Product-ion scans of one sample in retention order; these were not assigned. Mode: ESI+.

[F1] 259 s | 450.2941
#m/z	I (%)
433.2504	4.1
416.2341	23.4
415.2331	100.0
398.2303	9.1
397.2205	29.5
246.1421	7.6
245.1389	37.2
245.0699	4.8
228.1304	9.8
227.1281	83.0
189.1085	7.3
171.1019	6.7
125.0960	6.3
105.0732	4.5
91.0514	5.0

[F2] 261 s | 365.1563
#m/z	I (%)
363.2065	100.0
348.3106	24.0
347.2242	25.3
345.1925	60.8
335.1718	25.3
329.2002	24.0
327.1831	27.9
289.1437	26.6
277.2218	24.0
275.0842	24.0
269.1482	24.0
255.0785	22.8
245.1136	24.0
243.2031	24.0
231.1707	29.1
231.0468	25.3
223.1360	25.3
219.0957	24.0
212.1076	24.0
209.1185	29.1
189.1272	24.0
167.0732	35.4
158.9585	24.0
145.1043	25.3
131.0883	30.4
121.1019	24.0

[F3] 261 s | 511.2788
#m/z	I (%)
509.3204	8.2
509.2726	7.3
490.3148	9.8
489.3067	18.6
383.2329	7.9
382.2298	7.9
381.2139	11.0
365.2117	12.3
364.2110	25.2
363.2037	100.0
346.1988	7.6
345.1915	29.7
344.1856	7.6
327.1866	11.4
239.1061	11.4
237.1028	22.1
236.0692	7.9
229.9963	7.9
229.0565	8.2
219.0920	17.7
201.0773	11.7
190.1731	6.9
153.0905	9.5
149.0974	7.3
147.0790	7.6
133.1014	6.9
122.0358	7.6
121.0997	7.6

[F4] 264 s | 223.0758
#m/z	I (%)
214.9869	19.0
209.0134	36.6
208.0293	63.4
207.1333	28.2
207.0327	100.0
202.0888	17.6
194.1030	16.9
192.0027	14.1
191.0110	17.6
189.1291	17.6
184.0921	17.6
170.0805	16.2
169.0364	27.5
165.0902	16.2
164.9864	21.8
163.0300	16.2
162.9721	14.1
162.0035	16.2
161.1361	14.8
155.0178	16.2
151.0239	14.1
149.0125	15.5
148.1207	14.8
138.9608	16.9
121.1008	16.2
118.9964	14.1
105.0346	14.8
95.0841	13.4

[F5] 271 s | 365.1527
#m/z	I (%)
363.2521	88.4
363.1772	84.6
362.2350	80.8
357.1785	88.4
345.2263	76.9
320.2293	88.4
315.1337	84.6
311.1336	80.8
309.1798	100.0
305.2143	76.9
294.0950	76.9
287.1976	76.9
261.1872	76.9
259.2021	96.2
253.1656	76.9
235.1017	76.9
233.1577	80.8
232.9817	80.8
220.0859	84.6
207.1335	76.9
183.0979	73.1
167.1039	73.1
155.1043	88.4
133.0256	73.1
123.0801	84.6
123.0414	84.6
115.0581	73.1
103.0209	73.1

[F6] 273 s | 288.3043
#m/z	I (%)
286.2850	84.9
265.0909	51.5
241.2374	66.7
237.1882	100.0
235.0558	60.6
227.1285	66.7
223.1342	63.6
215.1760	57.6
193.0763	63.6
177.1238	60.6
144.0737	60.6
125.1320	57.6
125.1009	72.7
107.0510	87.9
95.0471	57.6

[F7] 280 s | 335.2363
#m/z	I (%)
333.2072	75.9
333.1713	51.8
333.1217	38.9
321.1442	37.0
315.1802	33.3
315.1053	42.6
306.1492	35.2
299.1936	48.1
297.2280	33.3
293.1784	40.7
291.1564	37.0
289.1617	37.0
286.1304	46.3
279.2378	40.7
277.1719	42.6
253.0611	37.0
248.0135	38.9
235.0894	44.4
227.1226	37.0
214.1391	38.9
211.0942	68.5
185.0669	37.0
173.1300	42.6
151.0261	42.6
150.0688	100.0
149.0591	64.8
147.0384	38.9
143.0923	50.0

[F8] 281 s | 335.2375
#m/z	I (%)
333.2068	86.7
333.1813	80.0
317.2124	50.0
315.0737	83.4
301.1882	70.0
290.1651	90.1
271.1315	73.3
252.9759	63.4
251.9113	63.4
240.1000	90.1
227.0661	53.3
221.0840	63.4
218.0232	100.0
185.1184	90.1
169.1999	70.0
168.1439	70.0
155.1142	63.4
150.0674	80.0
149.0578	80.0
145.0539	83.4
143.0900	80.0
109.1011	73.3
104.1095	66.7
95.0510	76.7

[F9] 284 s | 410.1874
#m/z	I (%)
389.6815	82.7
380.1253	82.7
377.2314	89.7
369.0934	65.5
367.8187	65.5
364.1787	65.5
355.2235	82.7
317.1628	65.5
300.1229	79.3
295.1461	65.5
292.1140	65.5
258.0446	86.2
254.0426	69.0
233.1304	65.5
232.1540	72.4
183.0440	72.4
171.0670	65.5
167.1476	100.0
136.0511	93.1
135.0766	89.7

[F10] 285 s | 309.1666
#m/z	I (%)
277.1208	26.1
267.1033	29.6
255.1062	52.1
249.1265	29.6
236.0783	27.8
235.0744	86.9
229.0849	37.4
205.0586	35.6
203.1046	27.8
199.0871	25.2
191.0843	32.2
185.0935	40.9
183.0806	38.3
178.0786	32.2
169.0604	25.2
162.0659	79.1
161.0601	56.5
147.0426	30.4
137.0601	100.0
133.0637	69.6
131.0479	31.3
130.0433	40.9
128.0610	37.4
119.0509	32.2
118.0733	26.9
115.0535	35.6
107.0506	72.1
102.0446	33.9

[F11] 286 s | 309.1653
#m/z	I (%)
307.1892	64.0
289.1829	65.6
278.1320	47.6
267.1024	77.0
249.1284	44.3
235.0760	77.0
229.0884	54.1
223.0815	42.6
218.0702	55.8
216.1213	70.5
207.0800	45.9
201.0921	49.2
185.0921	50.8
179.0838	62.3
178.0745	45.9
162.0652	59.0
161.0578	60.7
149.0588	64.0
148.0504	42.6
147.0815	60.7
147.0419	45.9
141.0680	42.6
137.0586	90.2
134.0679	50.8
133.0634	65.6
115.0528	100.0
107.0483	85.2
105.0692	60.7

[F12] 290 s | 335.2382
#m/z	I (%)
333.1975	75.9
319.1879	53.4
312.1691	34.5
296.0383	32.8
283.0818	36.2
277.0861	39.7
224.1304	32.8
223.0973	34.5
221.1580	32.8
219.9621	34.5
198.0980	37.9
183.1417	31.0
176.0698	46.6
153.0880	34.5
150.0614	100.0
149.0609	32.8
147.1254	34.5
105.0325	75.9
99.0800	39.7

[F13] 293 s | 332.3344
#m/z	I (%)
330.1985	9.3
315.2158	17.3
313.2307	8.9
313.1814	8.4
312.2297	20.3
312.0355	10.6
302.1377	8.0
300.1263	10.6
294.0745	9.7
279.2359	13.1
273.1551	9.3
270.2806	8.9
260.1664	12.7
257.0842	8.0
254.0679	10.6
225.1166	8.4
224.0956	9.7
222.1079	8.0
209.1125	17.3
201.1118	9.3
173.1132	9.3
155.1068	8.0
155.0894	8.4
149.0605	100.0
143.0495	9.3
111.0769	9.7
109.0640	16.5
105.0336	18.6

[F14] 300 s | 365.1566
#m/z	I (%)
363.2135	53.3
289.1920	63.3
263.1312	80.0
243.1003	100.0
239.0534	73.3
141.0896	63.3
136.0742	66.7

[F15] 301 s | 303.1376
#m/z	I (%)
301.1400	100.0
285.2910	34.1
267.1943	52.3
264.0416	45.5
248.1669	54.6
231.1250	52.3
222.1256	54.6
201.0863	43.2
200.1514	43.2
192.1162	50.0
181.0876	36.4
137.0935	54.6
127.1102	43.2
125.0586	54.6
87.9305	52.3

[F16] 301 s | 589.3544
#m/z	I (%)
587.3544	10.9
587.2932	10.6
573.3619	10.6
573.3256	12.5
572.3143	23.8
571.3125	79.2
569.2965	12.1
555.3024	16.2
554.3037	32.1
553.3004	52.1
535.2875	27.9
416.2322	23.8
415.2315	64.2
403.2205	10.9
402.2166	21.5
401.2170	100.0
397.2191	35.1
386.2390	9.1
384.2079	12.8
383.2069	65.7
245.1415	13.2
228.1311	20.0
227.1246	54.3
214.1167	10.6
213.1112	31.3
139.0740	20.0
125.0966	13.6
107.0593	9.8

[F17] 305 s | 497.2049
#m/z	I (%)
495.2971	100.0
463.3071	67.7
459.2780	61.8
457.6731	70.6
448.7343	67.7
399.2847	64.7
343.2307	58.8
341.1638	58.8
325.1650	64.7
319.1913	64.7
313.2131	70.6
302.2621	67.7
291.0921	61.8
289.1686	61.8
289.1382	67.7
287.1302	64.7
271.2297	64.7
265.1769	61.8
261.1091	97.1
256.1033	85.3
253.1529	73.5
217.1638	61.8
209.1202	76.5
161.0533	67.7
158.0748	67.7
149.0948	73.5
135.0774	67.7
105.0372	76.5

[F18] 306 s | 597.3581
#m/z	I (%)
595.3455	100.0
594.3131	35.6
581.3737	35.6
518.2054	33.9
492.5923	33.9
481.2082	35.6
477.1694	33.9
437.1836	35.6
423.1987	37.3
397.2215	44.1
395.2151	37.3
389.2513	45.8
352.2620	40.7
347.1610	44.1
320.2257	35.6
306.8629	33.9
306.1737	33.9
255.1021	33.9
239.1305	40.7
227.1277	59.3
225.1166	37.3
217.0847	47.4
205.0841	35.6
167.0679	39.0
151.1117	40.7
143.1055	44.1
97.1010	32.2
97.0638	33.9

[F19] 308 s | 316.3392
#m/z	I (%)
314.2837	19.0
295.8672	20.0
293.1352	19.0
280.2422	23.8
263.2451	14.3
259.1285	18.1
240.1123	20.9
239.1459	21.9
238.1048	21.9
226.1828	27.6
221.2259	20.0
171.1035	18.1
167.0860	20.9
163.1568	21.9
159.0788	30.5
149.0598	100.0
147.1181	19.0
125.0965	20.9
123.8986	19.0
121.0997	19.0
119.0496	19.0
119.0106	19.0
106.0865	32.4
105.0334	84.7

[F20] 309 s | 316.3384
#m/z	I (%)
314.0864	15.4
299.2625	14.1
299.0596	14.1
284.2001	16.8
281.1649	14.1
280.2336	20.8
278.2123	17.5
262.2197	14.8
256.1607	14.8
246.2229	14.8
231.1403	13.4
209.0839	14.8
204.0009	13.4
181.1232	16.1
177.0869	14.1
175.1503	13.4
161.1315	12.8
160.1413	14.8
159.0813	12.8
159.0637	14.1
150.0637	13.4
149.0594	100.0
131.0860	16.1
123.1143	14.1
121.1040	14.1
106.0845	12.8
105.0354	63.1
93.0689	14.8

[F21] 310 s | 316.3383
#m/z	I (%)
314.2836	15.7
300.2865	14.1
280.1356	25.6
279.2316	37.2
271.1019	20.7
252.1353	17.4
232.9270	16.5
227.0597	16.5
203.1429	14.9
194.1276	16.5
173.1039	19.0
171.1268	20.7
165.1691	21.5
161.1012	18.2
161.0608	16.5
153.0904	16.5
150.0601	15.7
149.0601	100.0
140.1161	15.7
131.0836	15.7
121.0996	15.7
110.1067	15.7
106.0854	28.9
105.0375	10.7
95.0839	19.8
91.0525	17.4

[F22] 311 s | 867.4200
#m/z	I (%)
783.3154	4.2
742.7993	5.1
719.6769	4.2
631.8722	5.3
523.3227	4.2
457.3028	4.4
455.1696	22.5
454.1708	26.0
453.1661	100.0
450.2794	7.1
449.2575	7.7
437.1920	12.6
435.2627	4.6
415.2128	5.1
231.1219	4.4
150.9698	4.0
119.0864	4.4

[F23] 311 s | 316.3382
#m/z	I (%)
314.3292	27.4
294.0743	23.2
280.2337	24.2
279.2267	35.8
255.2829	22.1
221.1843	21.1
201.0553	20.0
165.1256	20.0
150.0634	24.2
149.0599	100.0
135.0834	21.1
105.0325	34.7
95.0819	21.1

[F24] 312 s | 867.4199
#m/z	I (%)
660.8441	5.8
660.3688	7.0
657.3783	6.4
648.3867	6.7
591.3152	6.7
591.2571	6.1
478.2517	5.8
455.1628	19.5
454.1688	29.2
453.1686	100.0
438.1866	7.6
437.1986	8.5
433.2497	5.8
425.2464	6.1
387.2067	6.1
371.2624	5.8
363.1628	5.8
352.7101	5.8
316.2006	5.8
249.1265	7.3
228.0465	6.4
220.1361	6.1
181.0992	6.7
165.1010	6.7
147.1157	13.7
145.1019	6.1
143.0733	7.6
105.0712	6.7

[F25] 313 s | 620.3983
#m/z	I (%)
605.3356	9.3
604.3406	14.3
603.3315	14.3
587.3376	13.5
586.3296	36.7
585.3260	52.9
570.3296	11.2
568.3196	30.9
567.3170	51.4
563.3760	9.3
550.3072	10.4
433.3078	9.3
416.2366	34.7
415.2329	100.0
415.0992	8.9
398.2282	12.0
397.2196	31.7
377.6837	9.3
365.1349	11.6
305.1833	8.9
242.1501	8.9
227.1288	45.2
213.1119	9.3
191.1037	8.5
171.1038	8.9
153.1250	8.5
125.0961	11.2
97.0992	8.5

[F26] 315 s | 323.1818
#m/z	I (%)
321.2037	52.0
321.1099	100.0
285.2784	34.5
259.1657	18.2
230.1266	20.6
217.1216	13.5
201.0921	24.6
190.0926	10.0
189.0878	14.2
185.0952	18.9
179.0820	11.4
177.0898	25.6
176.0807	26.0
171.0800	9.3
159.0837	10.3
157.0615	13.5
151.0760	19.6
150.1332	8.2
147.0787	15.3
146.0685	16.0
143.0799	8.5
142.0691	10.0
136.0519	11.4
133.0634	19.2
129.0696	8.9
128.0643	9.6
107.0487	13.9
105.0704	16.4

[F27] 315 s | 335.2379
#m/z	I (%)
333.2012	100.0
319.2268	50.0
288.1620	55.3
280.2343	71.0
277.1753	52.7
232.0843	65.8
216.0695	50.0
169.0861	68.4
157.1039	50.0
157.0167	50.0
155.1167	52.7
149.0593	81.6
115.0532	68.4

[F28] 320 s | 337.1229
#m/z	I (%)
335.2191	100.0
335.1836	15.7
331.6537	19.8
321.2761	15.7
315.1018	16.5
309.6623	16.5
299.1214	16.5
268.9033	19.0
265.1736	19.0
249.9649	17.4
227.9593	21.5
226.7632	15.7
198.0839	19.0
194.1248	15.7
193.1759	22.3
179.1033	16.5
175.1476	16.5
168.8897	15.7
165.1615	16.5
151.0408	18.2
133.0554	19.0
98.9533	16.5

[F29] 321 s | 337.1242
#m/z	I (%)
335.2212	100.0
334.3929	15.2
320.2292	20.8
317.1591	18.4
307.1554	19.2
302.1721	15.2
281.2514	17.6
275.1037	16.8
264.2517	15.2
261.1614	15.2
260.1599	16.8
241.0712	18.4
221.9597	16.8
185.0453	16.0
181.1204	15.2
173.1353	17.6
167.1116	16.8
165.0873	16.0
145.1017	23.2
141.0920	18.4
128.1119	15.2
123.1230	15.2

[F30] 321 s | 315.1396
#m/z	I (%)
281.2461	4.1
259.2115	4.1
241.1947	4.3
240.9169	4.1
177.0842	4.5
175.1471	4.3
163.0678	4.5
153.0264	4.1
151.0627	4.5
150.0624	12.8
149.0595	100.0
135.1181	4.3
119.0864	4.5
109.0993	4.9
106.0578	4.1
105.0333	35.3

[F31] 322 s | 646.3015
#m/z	I (%)
337.1043	100.0
315.1220	16.2
150.0628	4.1
149.0593	38.4
105.0337	5.8

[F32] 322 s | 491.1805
#m/z	I (%)
475.1060	13.6
371.0812	8.2
335.0991	7.8
334.0964	100.0
267.0525	4.1
149.0591	16.8
105.0338	9.4

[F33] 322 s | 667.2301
#m/z	I (%)
664.4565	5.2
664.2720	4.5
571.2976	4.7
514.9786	4.5
509.2063	4.5
508.2825	4.3
505.0380	7.0
404.7496	5.2
399.2407	4.3
376.1584	4.7
355.2120	6.1
355.0783	11.7
354.0826	32.9
353.2053	5.2
353.0780	100.0
344.6795	4.5
331.0528	4.3
277.1420	4.3
251.0787	4.3
250.0748	5.0
223.0688	5.0
213.1045	4.7
207.1400	5.4
197.0023	4.5
145.0993	4.3
97.0657	4.5

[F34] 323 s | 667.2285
#m/z	I (%)
665.2905	5.4
532.1884	5.1
502.2187	4.7
501.6797	5.3
487.6934	4.2
415.6743	4.2
355.0759	14.9
354.0802	26.0
353.2329	4.4
353.0791	100.0
317.1876	4.2
241.1331	4.4
170.0103	4.7
147.0843	6.5

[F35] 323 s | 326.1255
#m/z	I (%)
307.2628	25.0
292.2094	27.8
286.2852	34.7
285.2816	50.0
280.2659	20.8
267.2733	66.7
240.0014	26.4
225.0622	26.4
203.1357	27.8
199.0466	29.2
164.1258	37.5
149.0600	100.0
148.9347	30.6
127.1170	26.4
106.0640	26.4
105.0322	70.8
95.0878	27.8

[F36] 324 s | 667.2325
#m/z	I (%)
665.3749	6.7
663.7866	6.9
633.4186	5.3
514.2895	5.1
511.6642	5.3
511.2236	8.5
509.7817	5.7
428.1954	6.2
357.0812	5.3
355.0822	16.1
354.0808	36.5
353.0787	100.0
351.1277	9.4
350.2130	5.3
349.1497	6.2
342.1932	6.0
341.2119	5.1
337.1008	17.0
325.2622	5.1
241.1395	5.3
226.9941	6.2
225.0363	6.2
212.9859	5.1
211.0724	5.1
200.0252	6.0
196.1080	5.7
179.1434	5.5
149.0591	7.8

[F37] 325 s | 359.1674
#m/z	I (%)
357.2012	6.5
343.2552	10.6
338.6897	7.0
327.2119	6.7
325.2496	4.1
319.1879	6.5
307.1696	7.0
265.2094	7.3
260.0960	5.6
235.0987	6.5
187.1093	7.6
167.1117	6.2
164.0796	21.1
163.0754	60.1
150.0635	10.0
149.0595	100.0
137.1387	6.2
106.0357	5.9
105.0338	58.1

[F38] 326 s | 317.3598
#m/z	I (%)
279.2353	5.1
197.1616	5.3
163.1111	4.4
161.1340	4.1
150.0630	30.5
149.0591	100.0
105.0338	22.9
100.0759	4.9
95.0859	7.7

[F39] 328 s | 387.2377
#m/z	I (%)
371.2414	5.1
331.1939	4.2
245.1419	6.8
238.1514	9.8
237.1476	46.0
192.1117	11.8
191.1070	100.0
174.1037	7.6
173.0945	13.7
155.0819	4.2
147.0774	5.9
145.0636	12.6
135.0794	11.7
117.0691	7.8
107.0476	5.8

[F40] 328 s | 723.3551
#m/z	I (%)
645.3083	6.7
409.2001	7.9
405.2260	5.6
345.2060	9.7
340.2521	9.7
339.2509	10.4
338.1068	25.8
337.1044	100.0
333.2016	9.1

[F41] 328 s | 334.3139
#m/z	I (%)
332.3129	5.9
328.1868	5.2
299.2576	7.6
281.2460	6.2
263.2374	8.3
258.1562	5.2
245.2224	4.8
239.1057	4.8
237.1514	5.7
215.1351	5.9
183.1353	4.5
153.1690	5.2
150.0636	21.9
149.0591	100.0
147.0336	4.8
143.9496	5.0
109.1055	5.0
107.0407	5.2
106.0379	7.1
105.0335	20.2
95.0451	5.0

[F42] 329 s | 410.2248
#m/z	I (%)
393.2534	100.0
391.2924	78.2
389.2234	53.1
388.0938	71.9
379.2422	65.6
371.2088	68.8
370.1982	59.4
357.6635	62.5
349.1941	59.4
322.0965	59.4
321.2050	59.4
267.1442	78.2
261.0960	93.8
256.1321	68.8
249.1024	65.6
235.1383	65.6
224.0858	84.4
217.1200	62.5
200.1516	65.6
183.1290	56.3
179.1061	65.6
178.9997	75.0
177.0923	78.2
167.1066	75.0
157.0591	59.4
143.0020	68.8
137.1293	65.6
108.0574	81.3

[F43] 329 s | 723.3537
#m/z	I (%)
721.3963	7.9
657.4039	5.2
645.3130	6.4
645.0549	4.9
571.8354	4.9
551.3367	5.4
547.2363	5.2
487.2371	5.7
439.2335	4.9
409.2016	14.9
379.2306	6.2
349.2090	5.2
345.1834	5.9
339.2484	6.9
339.1127	8.2
338.1070	24.3
337.1049	100.0
298.1287	5.7
219.0990	6.2
213.0874	5.9
197.0612	5.2
185.0860	5.2
183.0253	7.2
178.0566	5.2
147.1133	4.7
126.1037	4.7
93.0689	4.7
91.0545	5.4

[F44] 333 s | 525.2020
#m/z	I (%)
523.2766	78.8
471.3398	100.0
440.2673	63.6
427.7179	57.6
424.9839	66.6
386.2393	63.6
382.2486	60.6
365.1393	72.7
359.2066	60.6
353.2702	57.6
324.2282	57.6
317.6764	78.8
317.2478	63.6
313.2518	63.6
311.2248	66.6
299.1731	57.6
288.1687	66.6
279.1781	78.8
274.0233	60.6
268.1801	57.6
219.1637	75.8
213.1105	63.6
212.8001	60.6
211.0953	63.6
204.0690	57.6
149.0948	66.6
106.0496	72.7
95.0482	63.6

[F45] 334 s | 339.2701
#m/z	I (%)
337.2367	33.6
337.1042	100.0
337.0086	7.9
295.1564	9.2
258.0862	8.2
251.8987	8.9
223.1641	6.5
163.0781	6.8
149.0997	6.5
143.1042	8.2
105.0692	7.9

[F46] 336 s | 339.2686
#m/z	I (%)
337.2359	8.3
337.1053	100.0
336.1259	6.4
291.2210	6.1
269.2361	6.7
254.0965	8.6
253.1498	5.8
223.1047	6.1
219.1078	6.7
200.0391	6.4
197.1393	7.6
193.1235	8.3
138.0294	6.7
105.0304	6.4

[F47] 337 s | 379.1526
#m/z	I (%)
377.2456	21.1
337.1001	20.0
335.2446	22.1
331.2379	20.0
327.1940	29.5
323.1550	21.1
322.1858	23.2
320.1762	22.1
320.1513	24.2
300.1197	25.3
285.1093	20.0
259.1991	24.2
251.1642	23.2
251.1075	26.3
232.1287	23.2
223.1612	20.0
208.0761	43.2
203.1823	23.2
199.0646	22.1
191.1711	18.9
191.1050	100.0
190.1236	21.1
187.0767	31.6
173.0988	18.9
167.1040	20.0
135.0841	49.5
127.0768	21.1
91.0526	20.0

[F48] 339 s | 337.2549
#m/z	I (%)
335.2263	71.8
325.1474	100.0
313.0654	56.4
308.0936	56.4
261.1327	64.1
257.2469	48.7
256.0175	69.2
255.0482	48.7
237.0904	59.0
211.0635	48.7
209.1184	61.5
209.0868	61.5
207.0163	53.9
181.0831	51.3
167.1477	59.0

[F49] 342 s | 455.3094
#m/z	I (%)
453.3207	16.8
415.2526	20.6
406.7000	20.6
369.1854	21.5
351.7098	21.5
338.2030	18.7
331.1832	17.7
315.1653	19.6
311.1475	23.3
310.1677	23.3
293.2091	20.6
284.1194	29.9
269.1348	18.7
268.1615	18.7
267.1102	23.3
266.1097	100.0
252.1290	21.5
231.1372	18.7
226.0362	17.7
207.1020	24.3
198.1062	23.3
189.1051	23.3
181.0482	17.7
167.1064	21.5
149.0875	18.7
127.0766	18.7
75.9525	21.5

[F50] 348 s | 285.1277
#m/z	I (%)
285.1285	4.2
283.1617	9.4
271.2264	4.7
271.0495	5.5
267.1521	10.2
251.1992	10.2
247.2345	6.9
247.1417	5.3
233.1151	5.5
225.2239	6.1
217.1954	4.7
211.1731	5.8
202.1110	5.8
193.2062	5.8
179.9717	7.8
164.0826	5.3
163.0758	100.0
153.1297	5.3
145.0801	5.3
137.1304	5.8
125.0954	4.2
111.1166	5.8
105.0338	32.1
103.0713	5.8
97.0638	5.3

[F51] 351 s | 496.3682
#m/z	I (%)
480.3271	20.4
479.3442	21.3
478.3287	45.4
467.6752	18.5
455.1285	22.2
451.0447	24.1
415.3455	21.3
383.2245	18.5
358.1557	21.3
299.1074	21.3
293.2054	45.4
289.1717	24.1
265.1475	17.6
220.1387	18.5
198.1537	26.9
195.1760	18.5
188.9191	21.3
187.1552	17.6
184.0740	100.0
183.1003	19.5
166.8751	25.0
160.9396	19.5
139.1105	17.6
135.1157	19.5
125.0008	21.3
116.9696	18.5
105.1077	17.6
104.1078	44.5

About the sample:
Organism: Homo sapiens
Acquired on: maXis
Sample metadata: material: skin swab
Study: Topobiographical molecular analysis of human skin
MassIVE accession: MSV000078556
